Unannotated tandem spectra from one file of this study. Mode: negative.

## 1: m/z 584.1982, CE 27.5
over 50%: 61.9870
up to 15%: 125.0234, 169.0136, 301.0363

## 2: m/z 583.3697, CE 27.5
over 50%: 523.3488
15 to 50%: 59.0125, 61.9870, 71.0125, 101.0233
up to 15%: 73.0282, 83.0125, 85.0283, 89.0232, 96.9590, 113.0232, 123.0075, 125.0232, 150.0314, 165.0552, 166.9977, 169.0130, 195.0651, 285.0388, 300.0269, 361.2942, 524.3524

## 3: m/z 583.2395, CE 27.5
over 50%: 59.0125, 329.1393
15 to 50%: 149.0235, 314.1160, 377.1603
up to 15%: 150.0316, 164.0469, 165.0548, 166.0625, 195.0657, 330.1429, 378.1643

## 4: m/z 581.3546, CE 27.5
over 50%: 59.0125, 61.9870, 125.0233, 169.0134, 521.3334
15 to 50%: 71.0125, 85.0283, 89.0231, 101.0234, 113.0232, 123.0074, 285.0399, 300.9987, 359.2802
up to 15%: 57.0332, 72.9918, 73.0283, 74.0234, 83.0126, 95.0126, 96.9589, 99.0076, 104.0344, 107.0128, 111.0079, 119.0339, 126.0266, 161.0235, 166.9981, 168.0049, 179.0547, 229.0135, 287.1410, 299.9907, 346.2018, 522.3366

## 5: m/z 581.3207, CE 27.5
over 50%: 61.9870
up to 15%: 59.0125, 279.2328, 280.2361, 281.2391, 282.2420, 507.3180

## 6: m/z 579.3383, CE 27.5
over 50%: 59.0125, 71.0125, 519.3176
15 to 50%: 61.9869, 85.0283, 89.0231, 101.0233, 113.0234, 119.0338, 123.0076, 125.0235, 169.0133, 300.9982, 357.2629
up to 15%: 57.0331, 73.0281, 78.9580, 83.0125, 83.0490, 87.0077, 95.0126, 96.9586, 107.0129, 111.0073, 112.9361, 139.0023, 143.0339, 151.0025, 161.0445, 166.9976, 179.0551, 245.0078, 273.0023, 299.9916, 507.1879, 520.3213

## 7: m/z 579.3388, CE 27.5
over 50%: 59.0125, 71.0125, 89.0231, 519.3163
15 to 50%: 101.0232, 113.0233, 119.0340, 169.0133, 179.0551, 357.2644
up to 15%: 55.0173, 57.0332, 58.0046, 61.9870, 72.9918, 73.0281, 83.0126, 85.0285, 87.0075, 95.0125, 96.9588, 107.0124, 123.0078, 125.0234, 131.0337, 143.0337, 149.0445, 151.1110, 161.0446, 166.9972, 170.0168, 299.9896, 300.9986, 520.3214, 533.3320

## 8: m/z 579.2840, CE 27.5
over 50%: 80.9639, 579.2836
15 to 50%: 94.9796, 96.9588, 225.0068
up to 15%: 71.0125, 73.0280, 78.9578, 78.9846, 79.9560, 85.0282, 87.0077, 101.0229, 106.9795, 122.9747, 125.0234, 134.9747, 148.9904, 152.9849, 164.9851, 182.9958, 206.9961, 279.2323, 299.0439

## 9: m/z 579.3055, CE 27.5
over 50%: 61.9870
up to 15%: 59.0125, 277.2169, 278.2203, 279.2234, 280.2267, 505.3032

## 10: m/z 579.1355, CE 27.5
over 50%: 298.0482, 579.1415
15 to 50%: 112.9363, 114.9320, 297.0402, 309.0407, 327.0500, 429.0838, 459.0932
up to 15%: 59.0123, 71.0124, 79.9558, 80.9639, 89.0230, 96.9588, 101.0230, 111.0070, 125.0232, 133.0283, 149.0229, 169.0131, 175.0023, 201.0183, 209.1175, 210.1191, 273.0056, 284.0342, 285.0393, 299.0533, 300.9991, 311.0556, 330.0379, 339.0506, 341.0636, 357.0620, 460.0943

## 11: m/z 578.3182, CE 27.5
over 50%: 61.9870
up to 15%: 59.0125, 518.3363

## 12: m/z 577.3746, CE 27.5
over 50%: 59.0125
